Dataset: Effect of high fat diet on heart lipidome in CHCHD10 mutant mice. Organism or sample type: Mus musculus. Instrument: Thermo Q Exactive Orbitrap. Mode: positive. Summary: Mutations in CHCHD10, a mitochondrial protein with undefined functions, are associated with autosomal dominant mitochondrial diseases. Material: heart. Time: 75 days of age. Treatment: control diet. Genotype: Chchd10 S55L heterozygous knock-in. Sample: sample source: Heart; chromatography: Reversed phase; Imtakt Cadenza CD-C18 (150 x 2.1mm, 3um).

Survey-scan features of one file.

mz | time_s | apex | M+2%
580.4401 | 324 | 4.0e5 | -
502.2917 | 325 | 6.4e6 | 4
572.3334 | 325 | 1.1e6 | -
366.3358 | 325 | 5.7e5 | -
554.2865 | 326 | 3.2e6 | 7
524.2736 | 326 | 9.6e5 | -
361.2726 | 326 | 4.8e5 | -
452.2757 | 326 | 4.4e5 | -
536.4151 | 326 | 3.3e5 | -
394.3285 | 326 | 2.9e5 | -
325.2364 | 328 | 6.2e5 | -
576.2684 | 328 | 6.1e5 | -
293.2103 | 329 | 9.2e5 | 4
326.3772 | 329 | 3.8e5 | -
347.2184 | 329 | 3.6e5 | -
465.4045 | 330 | 3.5e5 | -
282.2784 | 331 | 6.3e6 | 2
639.3424 | 331 | 7.5e5 | -
573.3024 | 331 | 3.5e5 | -
281.2944 | 331 | 3.2e5 | -
300.2889 | 332 | 4.1e6 | 1
950.3833 | 332 | 3.7e5 | -
376.2583 | 332 | 3.0e5 | -
478.2918 | 334 | 3.3e6 | 5
558.2943 | 334 | 2.0e6 | 8
788.6132 | 334 | 9.5e5 | -
787.6020 | 334 | 8.8e5 | -
593.3006 | 334 | 7.7e5 | -
337.2727 | 334 | 6.2e5 | -
500.2734 | 334 | 6.0e5 | -
412.3409 | 334 | 5.2e5 | -
470.3840 | 335 | 1.6e6 | 5
392.3125 | 335 | 5.6e5 | -
370.3308 | 335 | 5.2e5 | -
528.3077 | 335 | 4.9e5 | -
430.3518 | 335 | 4.6e5 | -
352.3200 | 335 | 4.4e5 | -
498.2818 | 335 | 4.1e5 | -
548.3332 | 335 | 4.1e5 | -
295.2260 | 336 | 1.5e6 | -
277.2154 | 336 | 1.2e6 | -
317.2080 | 336 | 1.1e6 | -
508.3388 | 336 | 2.9e5 | -
450.3567 | 337 | 3.0e6 | 5
482.3232 | 337 | 1.4e6 | 5
530.2865 | 337 | 9.6e5 | -
314.2682 | 337 | 4.1e5 | -
569.3009 | 338 | 2.0e6 | -
591.2828 | 338 | 5.1e5 | -
678.4773 | 338 | 3.8e5 | -
284.3304 | 339 | 3.2e6 | -
581.3076 | 341 | 5.1e5 | -
372.3464 | 341 | 4.4e5 | -
394.3286 | 341 | 4.3e5 | -
599.3178 | 341 | 3.7e5 | -
330.3359 | 341 | 3.3e5 | -
592.3366 | 342 | 4.7e5 | -
634.4512 | 342 | 4.1e5 | -
500.3726 | 342 | 3.0e5 | -
339.2887 | 344 | 1.3e6 | -
596.3698 | 344 | 6.0e5 | -
511.3024 | 344 | 4.4e5 | -
533.2841 | 344 | 4.2e5 | -
307.2260 | 344 | 3.0e5 | -
645.3319 | 345 | 1.0e6 | 9
590.4253 | 347 | 4.1e5 | 16
595.3165 | 348 | 2.5e6 | 6
617.2983 | 348 | 6.2e5 | -
515.3830 | 348 | 5.6e5 | -
508.3388 | 348 | 5.5e5 | -
952.3993 | 348 | 3.4e5 | 26
485.2862 | 348 | 3.4e5 | -
756.5453 | 348 | 3.1e5 | -
313.2730 | 348 | 3.1e5 | -
302.3046 | 350 | 3.2e6 | 2
284.2941 | 350 | 7.6e5 | -
356.3516 | 350 | 4.3e5 | -
546.3982 | 350 | 4.0e5 | -
666.3964 | 351 | 5.3e5 | -
712.5191 | 351 | 5.2e5 | -
782.5670 | 351 | 3.4e5 | -
549.4149 | 351 | 3.2e5 | -
504.3074 | 351 | 3.0e5 | -
528.3076 | 353 | 1.5e6 | 8
451.3601 | 353 | 7.9e5 | -
550.2895 | 353 | 3.8e5 | -
395.2763 | 354 | 4.3e5 | -
412.3410 | 354 | 3.5e5 | -
476.3725 | 355 | 2.2e6 | 7
342.3359 | 355 | 8.9e5 | -
668.4929 | 355 | 5.2e5 | -
300.2890 | 355 | 4.4e5 | -
518.3208 | 356 | 3.0e6 | -
270.3148 | 356 | 1.2e6 | -
534.2947 | 356 | 7.4e5 | -
450.3567 | 357 | 2.5e6 | -
319.2236 | 357 | 2.3e6 | -
297.2417 | 357 | 1.6e6 | -
335.1973 | 357 | 5.2e5 | -
350.3043 | 357 | 3.7e5 | -
